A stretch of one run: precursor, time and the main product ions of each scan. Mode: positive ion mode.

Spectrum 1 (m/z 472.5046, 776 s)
116.0530:82 136.0046:31 172.1153:100 175.0805:36 211.0865:43 220.1048:31 224.1271:36 226.9560:35 235.1290:42 297.0628:33 319.2360:41 385.3062:35 405.2286:51 429.3158:32

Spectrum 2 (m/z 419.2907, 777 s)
153.0507:100 235.1291:61 275.1600:64 289.0999:64 293.1308:75 305.2452:65 324.1257:62 335.2090:93 359.2112:89 359.2549:95 361.2295:60 417.2466:72 417.2852:93 417.3715:73

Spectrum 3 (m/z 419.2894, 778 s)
107.0848:41 123.0430:50 193.0851:66 217.0540:41 221.1165:78 263.1354:41 317.1272:43 347.8666:44 349.1634:60 359.2617:81 361.1638:99 361.2423:47 417.2442:100 417.3073:100

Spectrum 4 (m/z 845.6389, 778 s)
111.1199:46 130.0822:42 158.9637:83 215.1259:59 226.9517:100 233.1775:41 335.2184:58 352.8925:57 362.9193:60 370.8685:40 378.9061:54 505.0171:40 522.5999:80 785.4513:39

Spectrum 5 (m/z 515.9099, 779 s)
120.0413:28 123.0403:25 158.9621:23 175.1258:27 226.9500:100 290.1474:26 292.1749:30 412.2274:26 447.2700:33 456.1846:28 498.2456:24 513.3915:24 513.8030:25 514.3168:28

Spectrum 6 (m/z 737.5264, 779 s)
109.1024:26 226.9521:100 247.1426:33 359.2548:28 362.9229:48 387.2516:26 404.9014:28 430.9051:38 470.9386:32 493.2556:30 566.8863:39 578.3570:31 730.0628:27 734.5095:36

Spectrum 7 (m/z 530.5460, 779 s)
158.9587:100 163.0743:45 220.0612:45 220.1469:40 227.9558:42 278.2133:45 346.2612:55 361.2361:43 463.2688:57 485.3192:55 527.4250:55 528.4254:45 528.4592:75 528.5302:53

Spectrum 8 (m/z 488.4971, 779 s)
125.1049:75 148.0498:78 173.1324:69 205.2093:76 208.0991:70 261.0216:78 263.1676:84 323.1635:100 329.0943:76 387.3197:69 413.8901:81 430.3034:100 471.3108:81 486.5200:82

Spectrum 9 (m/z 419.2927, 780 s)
111.0004:58 131.0078:71 158.9666:69 195.1010:60 205.0810:100 221.0851:63 257.1835:57 271.2001:57 293.1536:56 321.1487:76 347.2582:80 417.2121:76 417.2601:93 417.2889:88

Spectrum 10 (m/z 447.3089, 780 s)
107.9661:35 158.9903:36 267.1151:44 277.1354:37 360.2100:46 387.2888:68 387.3261:35 399.2292:56 445.2438:40 445.2766:46 445.3283:48 445.3334:85 445.3720:100 445.4339:48

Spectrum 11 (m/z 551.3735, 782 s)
138.0618:46 254.2878:71 256.2609:71 259.0179:46 282.3167:91 291.1100:51 366.9012:49 508.5431:100 531.9152:47 532.6774:55 548.3517:56 549.3422:94 549.4657:49 549.6084:77

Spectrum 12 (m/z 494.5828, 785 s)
100.0906:11 154.9031:11 158.9609:23 213.1884:11 226.9501:100 258.2852:11 312.9226:11 353.1946:11 362.2669:11 422.2030:11 426.7866:17 434.3373:12 451.7773:11 475.2797:11

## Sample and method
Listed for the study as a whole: Acropora, Porites
Mass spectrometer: maXis
Extract: 70% methanol
Material: coral or algae tissue disc
Method: maXis qTOF positive mode
Transect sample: E
Setting: Vostok island
Data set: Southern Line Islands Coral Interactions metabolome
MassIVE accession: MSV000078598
